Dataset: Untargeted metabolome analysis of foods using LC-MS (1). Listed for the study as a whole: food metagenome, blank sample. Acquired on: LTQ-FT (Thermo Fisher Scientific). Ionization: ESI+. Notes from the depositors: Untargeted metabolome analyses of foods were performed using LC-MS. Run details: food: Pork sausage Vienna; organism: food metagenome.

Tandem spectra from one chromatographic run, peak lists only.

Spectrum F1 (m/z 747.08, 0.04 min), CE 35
303.280 999
232.464 593
201.503 445

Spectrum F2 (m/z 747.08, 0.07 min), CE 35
487.052 999
306.862 180

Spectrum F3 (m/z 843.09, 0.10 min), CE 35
824.133 999
698.267 832

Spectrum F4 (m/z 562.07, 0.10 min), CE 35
464.025 999

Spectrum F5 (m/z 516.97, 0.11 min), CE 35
413.631 999

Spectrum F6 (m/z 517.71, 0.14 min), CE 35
433.817 999
147.246 926
450.052 527

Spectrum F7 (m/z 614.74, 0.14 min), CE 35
342.709 999

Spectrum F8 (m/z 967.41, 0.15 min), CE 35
830.886 999

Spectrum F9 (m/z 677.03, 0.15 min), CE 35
325.483 999
650.784 339

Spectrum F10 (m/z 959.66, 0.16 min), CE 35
474.649 999
317.130 732
759.251 355

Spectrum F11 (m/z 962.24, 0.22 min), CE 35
713.847 999
650.908 661

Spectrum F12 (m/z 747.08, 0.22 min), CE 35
652.257 999
309.644 963

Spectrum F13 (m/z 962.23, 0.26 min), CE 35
350.753 999
699.846 664
385.965 270

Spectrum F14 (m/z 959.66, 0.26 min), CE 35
354.968 999
858.737 604

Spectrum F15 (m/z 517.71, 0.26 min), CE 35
274.873 999

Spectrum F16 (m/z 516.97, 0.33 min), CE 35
477.087 999
325.545 630

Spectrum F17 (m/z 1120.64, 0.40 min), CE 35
515.017 999
1011.257 318

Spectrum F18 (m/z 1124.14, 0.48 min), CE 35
579.206 999

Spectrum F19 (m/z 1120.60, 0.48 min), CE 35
1099.471 999
714.408 451

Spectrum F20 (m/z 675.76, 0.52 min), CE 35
385.274 999

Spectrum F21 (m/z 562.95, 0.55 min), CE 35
533.807 999

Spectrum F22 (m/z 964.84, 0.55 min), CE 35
314.477 999

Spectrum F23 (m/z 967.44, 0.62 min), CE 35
336.647 999

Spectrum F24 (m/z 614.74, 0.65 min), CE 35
205.361 999

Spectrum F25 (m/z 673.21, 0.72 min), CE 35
375.141 999

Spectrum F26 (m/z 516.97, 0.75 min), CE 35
351.975 999

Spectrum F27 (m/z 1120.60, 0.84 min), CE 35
426.926 999
948.935 860
1085.765 591
970.078 409

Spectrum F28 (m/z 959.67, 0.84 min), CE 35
423.238 999
706.724 567

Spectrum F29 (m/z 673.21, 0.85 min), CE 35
389.701 999

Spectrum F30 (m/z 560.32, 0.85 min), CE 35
415.340 999
511.806 898
321.237 526

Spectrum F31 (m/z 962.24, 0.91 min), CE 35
396.858 999
416.073 999

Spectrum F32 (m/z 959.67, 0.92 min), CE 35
503.467 999

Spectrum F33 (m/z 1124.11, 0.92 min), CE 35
399.358 999

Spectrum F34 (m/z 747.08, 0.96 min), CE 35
218.129 999

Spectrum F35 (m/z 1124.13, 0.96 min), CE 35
1064.250 999

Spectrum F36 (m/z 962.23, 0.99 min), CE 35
930.032 999
507.895 644
826.546 147

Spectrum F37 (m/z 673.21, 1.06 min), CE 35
273.855 999
179.327 859

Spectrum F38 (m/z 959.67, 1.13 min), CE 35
918.952 999
283.986 300

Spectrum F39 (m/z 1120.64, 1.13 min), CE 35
306.173 999

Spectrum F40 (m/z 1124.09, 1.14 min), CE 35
1015.787 999

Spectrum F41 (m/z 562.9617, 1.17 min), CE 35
545.859 999
383.348 827

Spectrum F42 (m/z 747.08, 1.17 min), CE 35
733.517 999

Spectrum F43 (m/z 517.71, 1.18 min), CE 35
347.927 999
446.467 187

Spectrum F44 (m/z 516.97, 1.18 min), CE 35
333.103 999
484.631 637

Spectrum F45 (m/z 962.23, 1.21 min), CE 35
624.348 999
622.076 566

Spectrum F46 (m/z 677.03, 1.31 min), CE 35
370.473 999

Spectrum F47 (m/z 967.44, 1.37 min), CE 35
587.014 999

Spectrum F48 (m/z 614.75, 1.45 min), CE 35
318.976 999
333.610 344

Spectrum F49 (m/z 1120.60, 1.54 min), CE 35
534.624 999
1103.565 728

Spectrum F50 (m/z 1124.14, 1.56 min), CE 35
816.208 999
468.966 312

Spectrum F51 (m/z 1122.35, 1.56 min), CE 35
889.746 999
623.904 401

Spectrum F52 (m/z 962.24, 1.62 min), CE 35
319.310 999

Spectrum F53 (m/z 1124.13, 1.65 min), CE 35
392.898 999

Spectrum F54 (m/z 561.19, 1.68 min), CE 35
322.719 999

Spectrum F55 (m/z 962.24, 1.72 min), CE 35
493.050 999
937.908 299
395.889 69

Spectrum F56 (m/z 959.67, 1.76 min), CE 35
476.605 999

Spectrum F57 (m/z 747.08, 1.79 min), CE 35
540.099 999

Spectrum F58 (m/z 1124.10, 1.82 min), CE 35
301.227 999

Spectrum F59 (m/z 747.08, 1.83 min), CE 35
324.627 999
613.085 326
697.294 289

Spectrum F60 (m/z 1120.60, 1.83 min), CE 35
402.804 999
620.992 242

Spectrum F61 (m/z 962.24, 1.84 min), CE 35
456.777 999
258.123 369

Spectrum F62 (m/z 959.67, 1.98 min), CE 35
389.381 999

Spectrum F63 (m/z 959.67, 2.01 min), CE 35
510.089 999
